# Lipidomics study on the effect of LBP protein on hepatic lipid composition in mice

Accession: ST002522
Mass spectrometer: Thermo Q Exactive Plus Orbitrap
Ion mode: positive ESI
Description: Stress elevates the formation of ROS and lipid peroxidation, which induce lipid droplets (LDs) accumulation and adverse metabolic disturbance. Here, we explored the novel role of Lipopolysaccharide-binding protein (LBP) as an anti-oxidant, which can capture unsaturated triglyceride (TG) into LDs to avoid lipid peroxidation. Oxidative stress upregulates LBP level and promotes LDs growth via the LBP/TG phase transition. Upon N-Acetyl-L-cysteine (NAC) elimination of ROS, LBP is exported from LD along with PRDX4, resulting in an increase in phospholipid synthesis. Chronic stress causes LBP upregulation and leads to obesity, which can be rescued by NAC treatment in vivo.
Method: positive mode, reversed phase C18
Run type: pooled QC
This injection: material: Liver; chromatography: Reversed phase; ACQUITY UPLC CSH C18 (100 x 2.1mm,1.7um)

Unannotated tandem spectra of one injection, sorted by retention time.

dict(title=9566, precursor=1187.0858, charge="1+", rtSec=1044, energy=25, mzs=[102.128, 599.504, 904.745, 906.763, 337.273, 903.746, 586.488, 131.885, 585.485, 81.070, 95.086, 905.754, 301.216], intensities=[100, 15, 14, 11, 7, 6, 6, 6, 6, 5, 4, 4, 4])

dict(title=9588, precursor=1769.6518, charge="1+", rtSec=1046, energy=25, mzs=[881.754, 911.803, 605.551, 607.564, 579.533, 606.552, 909.785, 883.772, 608.569, 907.772, 880.742, 580.537, 937.818, 577.519, 855.739, 578.526, 879.731, 908.767, 912.802, 109.102, 885.779, 913.801, 910.792, 95.086, 627.527, 633.578, 599.501, 625.514], intensities=[100, 59, 51, 48, 48, 35, 31, 25, 24, 22, 21, 20, 19, 15, 15, 12, 11, 10, 9, 8, 8, 7, 7, 7, 7, 7, 7, 7])

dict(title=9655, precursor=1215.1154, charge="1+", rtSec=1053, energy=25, mzs=[102.128], intensities=[100])

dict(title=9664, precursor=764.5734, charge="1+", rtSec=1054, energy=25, mzs=[102.128, 623.503, 95.086], intensities=[100, 35, 3])

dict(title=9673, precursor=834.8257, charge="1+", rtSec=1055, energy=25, mzs=[834.825, 311.294, 283.263, 550.555, 184.073, 578.587, 561.483, 575.502, 537.484, 568.567, 95.086, 596.596, 81.070], intensities=[100, 25, 20, 16, 12, 12, 2, 1, 1, 1, 1, 1, 1])

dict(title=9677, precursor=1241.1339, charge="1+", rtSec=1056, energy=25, mzs=[102.128], intensities=[100])

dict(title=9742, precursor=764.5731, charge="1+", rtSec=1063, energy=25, mzs=[102.128, 623.503, 95.086], intensities=[100, 29, 3])

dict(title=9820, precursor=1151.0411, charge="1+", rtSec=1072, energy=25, mzs=[102.128], intensities=[100])

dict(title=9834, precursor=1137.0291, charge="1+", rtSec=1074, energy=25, mzs=[88.112], intensities=[100])

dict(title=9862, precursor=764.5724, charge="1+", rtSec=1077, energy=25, mzs=[102.128, 623.502, 95.086], intensities=[100, 37, 3])

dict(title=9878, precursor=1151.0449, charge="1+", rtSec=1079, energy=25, mzs=[102.128, 88.112], intensities=[100, 4])

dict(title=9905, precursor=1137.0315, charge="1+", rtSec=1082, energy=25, mzs=[88.112, 102.128], intensities=[100, 17])

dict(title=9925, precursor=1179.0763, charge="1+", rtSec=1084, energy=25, mzs=[102.128], intensities=[100])

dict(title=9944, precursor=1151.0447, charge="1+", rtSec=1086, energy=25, mzs=[102.128], intensities=[100])

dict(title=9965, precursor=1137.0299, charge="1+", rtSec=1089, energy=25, mzs=[88.112, 102.128], intensities=[100, 3])

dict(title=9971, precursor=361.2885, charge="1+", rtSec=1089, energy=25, mzs=[361.288, 301.242, 291.210, 227.179, 147.117, 265.194, 123.117, 95.086, 279.210, 305.225, 121.101, 185.132, 109.101, 145.101, 81.070, 144.903, 223.146, 112.023, 95.951], intensities=[100, 8, 7, 7, 7, 6, 5, 5, 5, 4, 4, 4, 3, 3, 3, 3, 3, 2, 2])

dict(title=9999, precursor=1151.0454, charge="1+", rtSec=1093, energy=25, mzs=[102.128, 88.112], intensities=[100, 3])

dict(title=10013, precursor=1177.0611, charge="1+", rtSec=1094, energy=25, mzs=[102.128], intensities=[100])

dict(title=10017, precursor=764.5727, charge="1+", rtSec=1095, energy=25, mzs=[102.128, 623.503], intensities=[100, 26])

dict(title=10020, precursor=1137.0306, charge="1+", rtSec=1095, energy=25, mzs=[88.112], intensities=[100])

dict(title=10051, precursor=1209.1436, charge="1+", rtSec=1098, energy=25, mzs=[102.128, 184.073, 165.091], intensities=[100, 6, 4])

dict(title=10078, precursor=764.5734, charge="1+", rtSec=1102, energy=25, mzs=[102.128, 623.502], intensities=[100, 31])

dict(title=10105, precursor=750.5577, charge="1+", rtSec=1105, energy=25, mzs=[88.112], intensities=[100])

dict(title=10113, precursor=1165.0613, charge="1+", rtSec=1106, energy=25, mzs=[88.112, 867.815, 102.128, 599.502], intensities=[100, 6, 4, 4])

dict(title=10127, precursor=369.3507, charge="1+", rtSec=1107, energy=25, mzs=[369.350, 161.132, 147.117, 135.117, 109.101, 175.148, 301.242, 81.070, 95.086, 149.132, 97.101, 123.116, 233.225, 83.086, 201.163, 163.148, 259.241, 215.178, 243.210, 203.179, 287.272, 121.101, 257.226, 111.117, 119.086, 229.194, 273.257, 301.201], intensities=[100, 25, 21, 18, 13, 12, 12, 12, 11, 11, 8, 7, 7, 7, 7, 6, 6, 6, 6, 6, 5, 5, 5, 4, 4, 4, 4, 4])

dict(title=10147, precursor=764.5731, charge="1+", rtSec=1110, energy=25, mzs=[102.128, 623.503, 95.086], intensities=[100, 42, 4])

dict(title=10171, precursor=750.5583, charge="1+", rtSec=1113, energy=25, mzs=[88.112, 477.359], intensities=[100, 3])

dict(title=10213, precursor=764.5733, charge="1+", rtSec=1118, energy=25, mzs=[102.128, 623.502], intensities=[100, 27])

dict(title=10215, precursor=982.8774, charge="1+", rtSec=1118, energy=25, mzs=[102.128, 88.112, 122.081], intensities=[100, 4, 4])

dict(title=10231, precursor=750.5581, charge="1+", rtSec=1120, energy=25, mzs=[88.112], intensities=[100])

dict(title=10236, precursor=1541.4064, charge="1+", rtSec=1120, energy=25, mzs=[81.070, 95.086, 109.101, 107.086, 121.101, 149.132, 135.117, 123.117, 163.147, 147.117, 161.132, 93.070, 133.101, 119.086, 175.148, 137.132, 189.164, 159.116, 177.163, 83.086, 105.070, 201.163, 203.179, 173.132, 79.055, 145.100, 97.101, 301.248], intensities=[100, 85, 70, 54, 51, 51, 42, 40, 32, 30, 29, 27, 22, 21, 20, 19, 18, 17, 16, 15, 15, 14, 13, 13, 13, 12, 12, 12])

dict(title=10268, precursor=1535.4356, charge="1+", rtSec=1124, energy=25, mzs=[81.070, 95.086, 109.101, 121.101, 149.132, 135.117, 123.117, 107.086, 163.148, 93.070, 161.132, 147.116, 189.164, 137.132, 119.086, 79.055, 105.070, 175.148, 177.164, 133.101, 203.179, 217.194, 83.086, 97.101, 191.179, 159.116, 91.055, 111.117], intensities=[100, 75, 61, 54, 47, 39, 38, 35, 23, 23, 19, 18, 18, 17, 17, 16, 16, 15, 14, 14, 13, 12, 11, 11, 10, 9, 9, 8])

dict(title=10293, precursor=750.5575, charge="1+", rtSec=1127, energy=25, mzs=[88.112, 477.360], intensities=[100, 3])

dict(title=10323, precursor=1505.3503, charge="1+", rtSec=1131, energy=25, mzs=[81.070, 95.086, 109.101, 121.101, 149.132, 123.117, 135.117, 107.086, 163.148, 93.070, 119.086, 161.132, 189.163, 133.101, 147.117, 79.055, 137.132, 177.163, 105.070, 175.148, 203.179, 83.086, 91.055, 191.179, 97.101, 173.132, 159.117, 217.194], intensities=[100, 83, 64, 50, 46, 41, 34, 34, 28, 25, 23, 22, 19, 19, 19, 16, 16, 16, 15, 14, 14, 13, 12, 12, 11, 11, 11, 9])

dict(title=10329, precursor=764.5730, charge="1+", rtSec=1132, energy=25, mzs=[102.128, 623.503], intensities=[100, 25])

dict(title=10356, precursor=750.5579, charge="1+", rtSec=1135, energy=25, mzs=[88.112], intensities=[100])

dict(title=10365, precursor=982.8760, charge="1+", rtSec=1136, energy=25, mzs=[102.128, 88.112, 122.081], intensities=[100, 3, 3])

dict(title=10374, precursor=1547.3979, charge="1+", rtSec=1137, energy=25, mzs=[81.070, 95.086, 109.101, 121.101, 149.132, 123.117, 107.086, 135.117, 93.070, 119.085, 163.148, 161.132, 147.117, 79.055, 133.101, 137.132, 105.070, 189.163, 175.148, 177.163, 203.179, 83.086, 173.132, 97.101, 159.117, 91.055, 191.179, 217.195], intensities=[100, 78, 60, 51, 46, 39, 37, 36, 33, 25, 24, 21, 20, 20, 18, 18, 18, 16, 16, 14, 13, 13, 11, 11, 11, 10, 9, 8])

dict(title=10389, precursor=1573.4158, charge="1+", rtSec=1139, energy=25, mzs=[81.070, 95.086, 109.101, 121.101, 149.132, 107.086, 135.117, 123.117, 93.070, 163.148, 119.086, 161.132, 147.117, 79.055, 105.070, 133.101, 189.163, 175.148, 137.132, 177.163, 91.055, 159.117, 203.179, 83.086, 97.101, 173.132, 217.195, 145.101], intensities=[100, 78, 61, 53, 44, 39, 38, 37, 32, 25, 23, 23, 21, 19, 18, 17, 17, 16, 16, 14, 13, 13, 12, 12, 10, 10, 10, 9])

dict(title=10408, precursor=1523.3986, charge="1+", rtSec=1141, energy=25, mzs=[81.070, 95.086, 109.101, 121.101, 149.132, 123.117, 135.117, 107.086, 93.070, 163.148, 161.132, 119.086, 147.117, 189.163, 137.132, 79.055, 105.070, 133.101, 177.164, 83.086, 175.148, 159.117, 203.179, 217.195, 191.179, 97.101, 91.055, 173.132], intensities=[100, 79, 60, 52, 46, 39, 38, 37, 27, 24, 22, 21, 19, 16, 16, 16, 15, 15, 15, 14, 14, 12, 12, 11, 11, 10, 9, 8])

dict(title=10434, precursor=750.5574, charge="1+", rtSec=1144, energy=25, mzs=[88.112], intensities=[100])

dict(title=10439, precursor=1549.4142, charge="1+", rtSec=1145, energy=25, mzs=[81.070, 95.086, 109.101, 121.101, 149.132, 123.117, 107.086, 135.117, 93.070, 163.148, 161.132, 119.085, 147.116, 137.132, 177.163, 79.055, 133.101, 189.163, 105.070, 83.086, 175.148, 203.179, 91.054, 97.101, 159.116, 191.179, 217.194, 173.132], intensities=[100, 83, 62, 51, 44, 38, 37, 35, 28, 25, 23, 22, 19, 17, 16, 16, 16, 15, 15, 14, 14, 12, 12, 11, 11, 10, 9, 9])

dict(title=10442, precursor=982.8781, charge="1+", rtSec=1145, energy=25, mzs=[102.128, 122.081], intensities=[100, 3])

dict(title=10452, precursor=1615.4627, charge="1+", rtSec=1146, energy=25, mzs=[81.070, 95.086, 109.101, 121.101, 149.132, 135.117, 107.086, 123.117, 93.070, 163.148, 161.132, 119.085, 147.116, 133.101, 105.070, 175.147, 79.055, 189.164, 137.132, 203.179, 177.163, 91.054, 159.116, 173.132, 97.102, 83.086, 191.179, 145.101], intensities=[100, 82, 61, 53, 45, 40, 38, 36, 32, 26, 23, 23, 21, 20, 19, 19, 18, 17, 16, 15, 15, 13, 13, 12, 11, 11, 9, 9])

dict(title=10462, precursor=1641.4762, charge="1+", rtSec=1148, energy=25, mzs=[81.070, 95.086, 109.101, 121.101, 149.132, 107.086, 135.117, 123.117, 93.070, 119.086, 163.148, 161.132, 147.117, 79.055, 105.070, 133.101, 189.163, 175.148, 137.132, 177.163, 91.055, 159.116, 203.179, 83.086, 145.101, 97.101, 217.195, 173.132], intensities=[100, 80, 62, 50, 44, 40, 35, 33, 31, 24, 23, 22, 21, 20, 19, 18, 17, 15, 15, 14, 13, 13, 12, 11, 10, 10, 9, 9])

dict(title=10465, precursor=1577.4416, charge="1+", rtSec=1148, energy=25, mzs=[81.070, 95.086, 109.101, 149.132, 121.101, 135.116, 123.117, 107.086, 93.070, 163.148, 161.132, 119.085, 105.070, 147.116, 189.163, 133.101, 137.132, 79.055, 83.086, 159.117, 175.148, 203.179, 177.164, 91.054, 97.101, 191.179, 217.195, 173.132], intensities=[100, 80, 59, 53, 51, 38, 37, 32, 29, 27, 21, 20, 19, 17, 17, 16, 16, 15, 13, 13, 13, 12, 12, 11, 11, 10, 10, 9])

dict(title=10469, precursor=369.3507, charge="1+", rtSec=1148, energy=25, mzs=[369.349, 161.133, 135.117, 147.117, 109.101, 81.070, 95.086, 175.148, 149.132, 123.117, 83.086, 215.179, 203.179, 121.101, 97.102, 111.117, 259.240, 107.086, 233.226, 189.163, 287.274, 151.148, 163.148, 133.102, 219.210, 244.223, 93.070], intensities=[100, 28, 24, 23, 19, 19, 18, 15, 13, 12, 11, 10, 10, 9, 9, 9, 9, 9, 9, 8, 7, 7, 7, 7, 6, 6, 6])

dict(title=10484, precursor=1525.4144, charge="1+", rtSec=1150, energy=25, mzs=[81.070, 95.086, 109.101, 121.101, 149.132, 123.117, 107.086, 135.117, 163.148, 93.070, 161.132, 119.085, 147.117, 137.132, 189.163, 177.163, 79.055, 133.101, 105.070, 175.148, 203.179, 83.086, 97.102, 191.179, 159.117, 217.195, 91.055, 173.132], intensities=[100, 80, 63, 51, 47, 39, 37, 37, 28, 27, 21, 21, 19, 18, 17, 16, 16, 15, 14, 14, 13, 13, 12, 12, 11, 10, 9, 8])

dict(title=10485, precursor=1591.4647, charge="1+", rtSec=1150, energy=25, mzs=[81.070, 95.086, 109.101, 121.101, 149.132, 107.086, 135.117, 123.117, 93.070, 163.148, 119.085, 161.132, 147.116, 189.164, 137.132, 133.101, 79.055, 105.070, 203.179, 177.164, 159.116, 175.148, 83.086, 97.101, 217.195, 91.055, 191.179, 173.132], intensities=[100, 79, 63, 51, 47, 40, 39, 36, 31, 27, 25, 22, 20, 19, 17, 16, 16, 15, 14, 13, 13, 13, 12, 11, 10, 10, 10, 9])

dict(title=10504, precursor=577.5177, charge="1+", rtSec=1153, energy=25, mzs=[577.516, 95.086, 81.070, 109.101, 83.086, 97.101, 85.101, 265.251, 121.101, 135.116, 123.117, 239.236, 111.117, 137.132, 149.132, 247.241, 107.086, 93.070, 151.148, 79.054, 125.132, 163.148, 165.163, 221.226, 85.065, 313.273], intensities=[100, 21, 13, 13, 13, 9, 8, 7, 7, 6, 6, 6, 4, 3, 3, 3, 2, 2, 2, 1, 1, 1, 1, 1, 1, 1])

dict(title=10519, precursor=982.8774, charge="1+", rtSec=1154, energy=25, mzs=[102.128, 88.112, 122.081], intensities=[100, 3, 3])
